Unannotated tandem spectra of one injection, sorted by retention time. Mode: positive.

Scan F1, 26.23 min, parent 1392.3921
(782.412, 11%)
(882.824, 10%)
(1329.968, 41%)
(1332.683, 11%)
(1345.507, 7%)
(1374.000, 64%)
(1375.035, 100%)

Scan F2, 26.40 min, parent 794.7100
(493.402, 29%)
(494.373, 65%)
(495.380, 91%)
(496.398, 100%)
(497.407, 76%)
(519.421, 16%)
(520.408, 58%)
(521.419, 74%)
(522.421, 47%)
(523.393, 50%)
(547.436, 16%)
(548.435, 67%)
(549.430, 75%)
(550.413, 20%)
(551.452, 24%)
(575.504, 15%)
(576.472, 47%)
(577.458, 64%)
(604.439, 9%)
(605.580, 16%)
(759.686, 5%)
(776.591, 8%)
(777.692, 40%)

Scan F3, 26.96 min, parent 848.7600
(547.391, 15%)
(548.402, 48%)
(549.408, 73%)
(550.402, 75%)
(551.394, 72%)
(573.406, 16%)
(574.426, 48%)
(575.400, 68%)
(576.418, 41%)
(577.421, 47%)
(601.418, 9%)
(602.450, 44%)
(603.446, 63%)
(813.621, 14%)
(830.767, 8%)
(831.613, 100%)

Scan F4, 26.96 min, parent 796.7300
(494.418, 4%)
(495.419, 39%)
(496.435, 84%)
(497.435, 73%)
(521.466, 29%)
(522.445, 89%)
(523.452, 100%)
(524.466, 34%)
(525.464, 29%)
(549.467, 18%)
(550.484, 57%)
(551.494, 64%)
(552.482, 8%)
(553.489, 9%)
(577.541, 8%)
(578.493, 39%)
(579.516, 51%)
(778.765, 4%)
(779.649, 25%)

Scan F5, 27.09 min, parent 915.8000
(339.382, 13%)
(548.619, 18%)
(574.637, 15%)
(575.611, 90%)
(576.509, 82%)
(578.568, 12%)
(585.606, 28%)
(586.458, 27%)
(587.404, 23%)
(589.499, 21%)
(597.560, 11%)
(605.700, 18%)
(611.449, 100%)
(617.445, 25%)
(619.562, 43%)
(633.534, 49%)
(634.619, 37%)
(635.627, 43%)
(645.657, 25%)
(647.544, 82%)
(651.713, 11%)
(659.561, 35%)
(661.651, 16%)
(673.494, 49%)
(855.815, 15%)
(896.868, 21%)
(898.162, 40%)
(898.842, 48%)

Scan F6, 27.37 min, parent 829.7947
(95.085, 8%)
(97.101, 4%)
(145.182, 4%)
(225.221, 6%)
(243.055, 3%)
(272.297, 8%)
(274.994, 4%)
(404.882, 3%)
(436.161, 3%)
(523.472, 48%)
(545.483, 5%)
(548.968, 3%)
(570.547, 100%)
(688.728, 4%)

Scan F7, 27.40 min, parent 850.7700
(549.499, 33%)
(550.466, 100%)
(551.427, 97%)
(575.487, 14%)
(576.485, 52%)
(577.487, 69%)
(578.477, 34%)
(579.470, 43%)
(603.495, 6%)
(604.529, 20%)
(605.508, 27%)
(832.904, 4%)
(833.695, 29%)

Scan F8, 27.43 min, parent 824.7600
(522.428, 3%)
(523.444, 31%)
(524.439, 84%)
(525.410, 79%)
(549.431, 26%)
(550.449, 87%)
(551.438, 100%)
(552.485, 14%)
(553.430, 17%)
(577.525, 13%)
(578.493, 42%)
(579.461, 53%)
(807.590, 21%)

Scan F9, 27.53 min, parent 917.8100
(200.025, 9%)
(245.908, 7%)
(313.342, 5%)
(358.126, 11%)
(551.540, 10%)
(552.676, 10%)
(564.609, 9%)
(575.454, 16%)
(576.492, 22%)
(577.624, 27%)
(578.527, 100%)
(585.432, 7%)
(587.577, 10%)
(591.748, 10%)
(601.688, 10%)
(611.483, 5%)
(613.519, 24%)
(619.016, 12%)
(619.655, 28%)
(625.711, 6%)
(626.554, 9%)
(635.503, 32%)
(661.609, 17%)
(676.549, 10%)
(679.488, 16%)
(871.697, 8%)
(899.891, 29%)
(900.740, 10%)

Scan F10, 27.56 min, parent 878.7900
(575.495, 9%)
(576.577, 16%)
(577.495, 53%)
(578.475, 71%)
(579.498, 73%)
(580.567, 52%)
(581.510, 38%)
(597.437, 76%)
(599.473, 71%)
(601.555, 12%)
(602.501, 18%)
(603.511, 45%)
(604.492, 78%)
(605.479, 54%)
(606.486, 5%)
(607.501, 4%)
(623.494, 100%)
(843.832, 13%)
(860.849, 7%)
(861.744, 88%)
(878.781, 7%)

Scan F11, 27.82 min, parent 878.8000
(577.497, 34%)
(578.464, 100%)
(579.407, 89%)
(603.519, 16%)
(604.487, 56%)
(605.441, 54%)
(860.691, 4%)
(861.659, 22%)

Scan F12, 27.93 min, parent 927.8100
(269.184, 5%)
(287.172, 12%)
(288.283, 5%)
(341.285, 4%)
(579.540, 4%)
(580.517, 5%)
(605.541, 64%)
(606.507, 100%)
(625.483, 14%)
(626.492, 25%)
(627.512, 14%)
(628.503, 23%)
(892.759, 5%)
(909.910, 13%)
(910.728, 57%)

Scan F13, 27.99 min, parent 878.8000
(575.488, 4%)
(576.510, 11%)
(577.512, 41%)
(578.511, 100%)
(579.479, 99%)
(580.510, 13%)
(581.473, 14%)
(603.503, 15%)
(604.515, 59%)
(605.480, 71%)
(861.631, 24%)

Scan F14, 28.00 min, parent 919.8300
(551.400, 14%)
(552.441, 22%)
(577.593, 31%)
(579.482, 12%)
(580.566, 16%)
(590.604, 31%)
(592.436, 18%)
(603.623, 34%)
(604.576, 30%)
(605.538, 17%)
(606.598, 29%)
(614.659, 21%)
(618.524, 40%)
(619.578, 95%)
(620.586, 100%)
(621.563, 16%)
(622.671, 12%)
(623.522, 11%)
(630.439, 15%)
(631.591, 19%)
(632.660, 23%)
(635.411, 48%)
(636.518, 20%)
(649.518, 37%)
(663.714, 20%)
(887.637, 12%)
(901.802, 19%)
(902.809, 85%)

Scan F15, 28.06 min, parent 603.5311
(132.989, 3%)
(135.055, 13%)
(137.033, 4%)
(149.011, 12%)
(151.100, 6%)
(161.203, 4%)
(163.110, 8%)
(165.122, 5%)
(175.081, 4%)
(177.134, 5%)
(189.147, 3%)
(245.218, 6%)
(247.233, 24%)
(263.217, 18%)
(265.236, 100%)
(266.268, 4%)
(267.222, 7%)
(319.277, 28%)
(320.322, 5%)
(321.320, 19%)
(323.297, 3%)
(337.291, 3%)
(339.295, 47%)
(341.323, 17%)
(511.443, 5%)
(528.460, 3%)
(529.477, 17%)
(547.508, 6%)

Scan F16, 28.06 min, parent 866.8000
(552.466, 4%)
(553.566, 4%)
(563.469, 4%)
(564.490, 13%)
(565.513, 45%)
(566.522, 97%)
(567.490, 100%)
(577.534, 17%)
(578.490, 63%)
(579.495, 72%)
(580.568, 3%)
(581.504, 4%)
(591.530, 21%)
(592.527, 75%)
(593.525, 92%)
(606.586, 7%)
(607.590, 9%)
(849.759, 18%)

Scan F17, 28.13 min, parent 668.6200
(369.297, 46%)
(370.330, 100%)
(371.322, 58%)
(651.684, 7%)

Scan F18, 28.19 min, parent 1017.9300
(243.175, 3%)
(369.335, 100%)
(493.417, 7%)
(565.429, 7%)
(647.568, 23%)
(649.559, 53%)
(729.625, 5%)
(737.757, 3%)

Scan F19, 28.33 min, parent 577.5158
(121.001, 4%)
(123.042, 6%)
(125.135, 3%)
(135.052, 11%)
(137.014, 7%)
(149.143, 8%)
(151.100, 6%)
(163.107, 4%)
(165.105, 6%)
(221.173, 5%)
(239.170, 40%)
(247.205, 23%)
(265.243, 88%)
(313.271, 21%)
(321.252, 14%)
(503.502, 8%)
(577.523, 100%)

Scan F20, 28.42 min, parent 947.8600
(577.598, 18%)
(578.551, 30%)
(579.699, 24%)
(580.596, 32%)
(591.565, 18%)
(603.575, 82%)
(604.709, 17%)
(605.544, 45%)
(606.612, 20%)
(621.580, 16%)
(625.619, 20%)
(626.670, 20%)
(632.330, 25%)
(634.780, 16%)
(643.587, 21%)
(646.633, 42%)
(647.614, 73%)
(648.643, 53%)
(649.651, 57%)
(650.612, 20%)
(659.481, 20%)
(664.042, 62%)
(664.703, 21%)
(665.721, 18%)
(667.617, 26%)
(673.504, 26%)
(929.792, 100%)
(930.797, 64%)

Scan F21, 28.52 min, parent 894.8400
(565.442, 9%)
(577.439, 4%)
(578.455, 10%)
(579.429, 10%)
(580.460, 6%)
(581.451, 5%)
(591.451, 23%)
(592.454, 80%)
(593.452, 100%)
(594.478, 67%)
(595.452, 65%)
(605.468, 19%)
(606.480, 63%)
(607.464, 69%)
(608.465, 5%)
(609.595, 3%)
(619.494, 5%)
(620.476, 15%)
(621.477, 21%)
(877.681, 15%)

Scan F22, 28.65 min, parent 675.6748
(305.236, 58%)
(306.196, 100%)
(307.220, 48%)
(369.385, 45%)
(370.416, 4%)
(371.319, 6%)

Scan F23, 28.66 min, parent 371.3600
(134.974, 34%)
(136.002, 30%)
(147.074, 40%)
(148.040, 38%)
(149.059, 35%)
(150.041, 28%)
(161.058, 36%)
(162.072, 45%)
(175.061, 31%)
(176.040, 37%)
(189.103, 33%)
(190.081, 36%)
(203.122, 29%)
(204.109, 35%)
(215.099, 36%)
(216.114, 46%)
(220.137, 29%)
(230.157, 33%)
(234.235, 36%)
(243.138, 42%)
(244.158, 100%)
(245.166, 40%)
(258.189, 59%)
(259.174, 49%)
(260.205, 68%)
(261.189, 29%)
(274.202, 52%)
(288.272, 46%)

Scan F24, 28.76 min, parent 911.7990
(599.520, 6%)
(605.563, 11%)
(607.581, 6%)
(627.543, 100%)
(628.529, 11%)
(629.550, 39%)
(630.536, 4%)
(655.542, 8%)

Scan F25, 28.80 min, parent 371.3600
(135.033, 45%)
(136.061, 62%)
(147.053, 39%)
(148.150, 55%)
(149.049, 42%)
(160.985, 47%)
(162.089, 71%)
(163.077, 34%)
(176.184, 49%)
(190.134, 41%)
(203.154, 32%)
(204.246, 64%)
(205.192, 42%)
(216.125, 41%)
(219.191, 32%)
(230.088, 41%)
(234.210, 64%)
(235.261, 40%)
(244.209, 100%)
(245.289, 66%)
(258.224, 50%)
(259.194, 55%)
(260.251, 45%)
(261.256, 37%)
(274.289, 31%)
(275.269, 41%)
(288.285, 35%)
(289.274, 62%)

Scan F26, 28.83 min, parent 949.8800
(578.557, 36%)
(581.435, 20%)
(597.485, 39%)
(604.639, 25%)
(605.576, 46%)
(606.530, 30%)
(622.437, 22%)
(625.559, 28%)
(626.431, 45%)
(643.568, 22%)
(647.603, 28%)
(648.649, 40%)
(649.637, 100%)
(650.635, 56%)
(661.708, 20%)
(665.590, 24%)
(666.598, 23%)
(667.644, 90%)
(668.540, 50%)
(669.566, 65%)
(670.757, 25%)
(675.611, 43%)
(676.704, 32%)
(693.634, 22%)
(697.237, 29%)
(864.482, 21%)
(931.936, 20%)
(932.846, 60%)

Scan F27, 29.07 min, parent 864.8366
(551.516, 4%)
(563.532, 18%)
(564.532, 12%)
(565.516, 100%)
(577.487, 61%)
(578.514, 4%)
(579.612, 9%)
(590.527, 8%)
(591.512, 85%)
(605.606, 10%)
(847.640, 16%)

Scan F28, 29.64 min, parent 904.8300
(577.522, 6%)
(602.682, 4%)
(603.551, 54%)
(604.605, 19%)
(605.548, 100%)
(606.525, 3%)
(607.541, 7%)
(623.497, 7%)
(625.604, 4%)
(631.650, 7%)
(887.722, 17%)

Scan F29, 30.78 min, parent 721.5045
(189.177, 25%)
(354.276, 22%)
(357.205, 14%)
(397.372, 63%)
(441.345, 24%)
(448.697, 30%)
(458.745, 25%)
(470.349, 14%)
(553.320, 34%)
(575.862, 39%)
(578.167, 17%)
(579.348, 27%)
(595.307, 48%)
(597.563, 100%)
(598.601, 14%)
(603.387, 46%)
(605.028, 21%)
(616.802, 32%)
(636.522, 81%)
(640.216, 17%)
(661.500, 41%)
(662.977, 81%)
(663.675, 25%)
(664.292, 22%)
(677.826, 21%)
(685.706, 32%)
(703.604, 43%)
(704.508, 90%)

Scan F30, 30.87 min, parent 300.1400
(140.098, 23%)
(215.124, 19%)
(218.929, 39%)
(241.190, 13%)
(241.946, 5%)
(257.128, 13%)
(264.927, 6%)
(282.228, 100%)
(283.187, 9%)

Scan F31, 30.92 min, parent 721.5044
(171.080, 59%)
(351.171, 43%)
(397.301, 100%)
(442.393, 19%)
(454.259, 24%)
(460.844, 20%)
(504.510, 34%)
(533.409, 41%)
(557.120, 24%)
(578.621, 22%)
(580.716, 26%)
(591.286, 32%)
(595.430, 27%)
(597.500, 75%)
(605.151, 31%)
(626.854, 20%)
(635.629, 28%)
(636.382, 93%)
(661.498, 55%)
(663.012, 72%)
(664.353, 31%)
(668.879, 36%)
(674.360, 19%)
(683.213, 25%)
(685.694, 55%)
(702.698, 57%)
(703.775, 75%)
(704.639, 21%)

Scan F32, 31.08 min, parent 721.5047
(335.109, 11%)
(352.317, 22%)
(353.333, 20%)
(397.273, 47%)
(441.488, 17%)
(464.475, 19%)
(465.413, 11%)
(483.089, 11%)
(520.341, 36%)
(578.267, 16%)
(581.344, 13%)
(585.286, 22%)
(597.425, 58%)
(602.237, 11%)
(636.345, 100%)
(637.420, 11%)
(638.650, 11%)
(640.114, 15%)
(656.875, 18%)
(660.751, 17%)
(661.646, 25%)
(662.921, 19%)
(663.866, 41%)
(664.648, 25%)
(685.830, 23%)
(703.145, 42%)
(703.782, 50%)
(704.666, 38%)

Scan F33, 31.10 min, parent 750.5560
(296.308, 7%)
(547.262, 4%)
(607.259, 16%)
(610.820, 3%)
(626.544, 18%)
(632.290, 3%)
(634.064, 3%)
(663.297, 100%)
(665.443, 12%)
(690.583, 7%)
(691.494, 3%)
(692.630, 12%)
(715.566, 3%)
(732.410, 7%)
(733.470, 3%)

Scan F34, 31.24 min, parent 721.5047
(227.227, 15%)
(293.271, 20%)
(299.085, 15%)
(397.287, 38%)
(420.858, 13%)
(433.464, 16%)
(443.260, 39%)
(499.419, 13%)
(556.636, 13%)
(574.380, 18%)
(597.512, 25%)
(602.957, 31%)
(603.960, 19%)
(605.052, 20%)
(614.734, 19%)
(623.450, 18%)
(635.422, 13%)
(636.411, 89%)
(639.089, 32%)
(660.924, 62%)
(661.616, 25%)
(663.357, 83%)
(678.929, 15%)
(686.035, 26%)
(690.453, 19%)
(702.469, 31%)
(703.441, 100%)
(704.536, 25%)

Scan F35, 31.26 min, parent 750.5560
(390.297, 3%)
(470.337, 4%)
(607.309, 21%)
(626.672, 15%)
(632.914, 4%)
(634.295, 5%)
(656.580, 3%)
(660.121, 5%)
(663.384, 100%)
(690.540, 4%)
(691.294, 4%)
(692.529, 20%)
(708.251, 3%)
(732.773, 9%)
(741.400, 4%)

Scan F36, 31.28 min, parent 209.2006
(139.084, 29%)
(149.042, 100%)
(166.992, 38%)
(167.913, 4%)
(190.200, 6%)
(191.163, 58%)

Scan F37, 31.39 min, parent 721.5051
(211.190, 21%)
(351.272, 29%)
(397.386, 44%)
(441.216, 32%)
(442.408, 22%)
(563.729, 20%)
(575.306, 21%)
(579.055, 21%)
(579.735, 34%)
(580.360, 29%)
(594.391, 71%)
(597.536, 45%)
(598.634, 31%)
(603.951, 49%)
(606.032, 76%)
(636.376, 92%)
(637.104, 50%)
(638.875, 37%)
(642.869, 20%)
(661.411, 100%)
(662.992, 78%)
(663.676, 47%)
(672.463, 25%)
(677.414, 36%)
(702.567, 35%)
(703.356, 69%)
(704.247, 93%)
(712.578, 31%)

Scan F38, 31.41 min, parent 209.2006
(139.066, 37%)
(149.001, 100%)
(151.980, 4%)
(153.118, 4%)
(167.046, 41%)
(182.171, 34%)
(190.985, 65%)
(192.016, 5%)

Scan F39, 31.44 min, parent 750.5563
(468.308, 4%)
(607.221, 17%)
(615.030, 3%)
(626.577, 29%)
(632.186, 3%)
(663.290, 100%)
(665.140, 3%)
(667.889, 5%)
(668.855, 4%)
(690.546, 9%)
(692.622, 15%)
(693.544, 4%)
(708.783, 3%)
(715.377, 3%)
(731.717, 4%)
(732.545, 8%)
(733.374, 10%)
(734.451, 3%)

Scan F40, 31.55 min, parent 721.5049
(280.138, 23%)
(397.335, 56%)
(413.170, 17%)
(416.065, 26%)
(442.296, 29%)
(469.470, 12%)
(496.897, 16%)
(524.730, 23%)
(527.335, 12%)
(561.552, 12%)
(578.141, 15%)
(582.089, 17%)
(591.901, 21%)
(595.330, 25%)
(597.462, 45%)
(601.503, 16%)
(604.149, 17%)
(605.217, 15%)
(636.429, 46%)
(638.387, 20%)
(650.607, 16%)
(661.165, 47%)
(663.102, 55%)
(663.737, 12%)
(685.309, 13%)
(691.581, 14%)
(693.071, 16%)
(703.709, 100%)

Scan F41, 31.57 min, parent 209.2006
(100.136, 10%)
(139.021, 26%)
(148.995, 100%)
(153.198, 5%)
(167.038, 41%)
(182.040, 31%)
(182.823, 5%)
(191.010, 61%)

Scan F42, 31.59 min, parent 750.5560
(494.309, 3%)
(607.458, 15%)
(626.594, 11%)
(663.424, 100%)
(665.066, 7%)
(690.539, 4%)
(691.355, 5%)
(692.462, 14%)
(693.310, 6%)
(704.452, 8%)
(714.498, 7%)
(732.651, 6%)
(733.684, 4%)

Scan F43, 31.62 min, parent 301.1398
(105.945, 3%)
(123.014, 4%)
(129.005, 3%)
(146.945, 4%)
(178.991, 2%)
(219.094, 5%)
(227.091, 20%)
(229.002, 4%)
(236.182, 4%)
(240.179, 9%)
(241.851, 3%)
(243.013, 11%)
(245.048, 13%)
(255.189, 6%)
(301.144, 100%)

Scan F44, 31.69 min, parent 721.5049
(121.082, 84%)
(177.851, 90%)
(279.312, 97%)
(282.159, 88%)
(311.310, 76%)
(380.828, 90%)
(479.007, 88%)
(677.922, 100%)
(697.024, 89%)

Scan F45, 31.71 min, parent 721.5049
(270.935, 16%)
(280.861, 11%)
(283.200, 14%)
(383.166, 21%)
(397.272, 34%)
(465.171, 13%)
(574.496, 14%)
(581.375, 15%)
(585.034, 18%)
(594.753, 17%)
(595.489, 60%)
(597.573, 100%)
(603.441, 18%)
(615.765, 11%)
(636.239, 63%)
(637.020, 12%)
(660.962, 32%)
(661.763, 87%)
(663.521, 15%)
(664.357, 15%)
(672.933, 17%)
(675.563, 18%)
(679.433, 13%)
(685.681, 31%)
(691.354, 22%)
(702.678, 84%)
(703.617, 92%)
(704.550, 49%)

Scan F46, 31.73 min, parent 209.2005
(100.080, 21%)
(139.066, 39%)
(148.998, 100%)
(152.049, 4%)
(153.181, 12%)
(167.100, 37%)
(182.165, 50%)
(191.006, 74%)

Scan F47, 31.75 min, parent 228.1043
(69.042, 6%)
(71.094, 9%)
(81.044, 8%)
(86.121, 9%)
(101.102, 27%)
(108.001, 6%)
(121.116, 7%)
(125.996, 18%)
(133.027, 5%)
(141.945, 11%)
(143.095, 6%)
(153.129, 5%)
(168.126, 57%)
(168.956, 39%)
(169.993, 78%)
(171.129, 10%)
(175.091, 14%)
(186.081, 58%)
(186.898, 35%)
(188.029, 27%)
(191.777, 8%)
(193.227, 33%)
(205.052, 16%)
(210.151, 20%)
(211.269, 100%)

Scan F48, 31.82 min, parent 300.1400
(151.111, 58%)
(182.985, 23%)
(200.133, 28%)
(207.121, 88%)
(240.042, 89%)
(241.112, 87%)
(241.969, 78%)
(245.063, 19%)
(252.198, 86%)
(258.099, 35%)
(266.296, 100%)
(282.206, 69%)
(283.112, 74%)

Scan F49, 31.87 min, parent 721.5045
(264.191, 11%)
(291.144, 11%)
(302.268, 12%)
(335.264, 14%)
(397.246, 74%)
(524.370, 11%)
(585.366, 18%)
(593.025, 13%)
(595.386, 46%)
(597.542, 65%)
(598.538, 13%)
(604.322, 13%)
(606.229, 16%)
(610.367, 14%)
(623.141, 11%)
(636.214, 100%)
(636.960, 22%)
(650.242, 14%)
(661.360, 58%)
(662.441, 12%)
(663.409, 66%)
(681.970, 13%)
(683.966, 22%)
(685.291, 41%)
(686.292, 13%)
(693.121, 18%)
(703.314, 43%)
(704.474, 41%)

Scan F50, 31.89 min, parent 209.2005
(139.032, 28%)
(148.950, 100%)
(149.973, 4%)
(152.141, 5%)
(166.936, 38%)
(167.807, 4%)
(182.235, 36%)
(191.115, 66%)

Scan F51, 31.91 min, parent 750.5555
(471.575, 3%)
(583.145, 3%)
(607.506, 8%)
(614.690, 4%)
(626.617, 15%)
(635.072, 3%)
(663.371, 100%)
(665.101, 9%)
(665.994, 5%)
(690.448, 9%)
(692.418, 28%)
(714.156, 3%)
(715.390, 5%)
(720.155, 4%)
(732.525, 8%)
(733.843, 6%)

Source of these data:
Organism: Homo sapiens
Instrument: LTQ Velos ETD
Clinical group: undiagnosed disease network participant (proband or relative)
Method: LC-MS/MS lipidomics positive mode
Material: blood plasma
Project: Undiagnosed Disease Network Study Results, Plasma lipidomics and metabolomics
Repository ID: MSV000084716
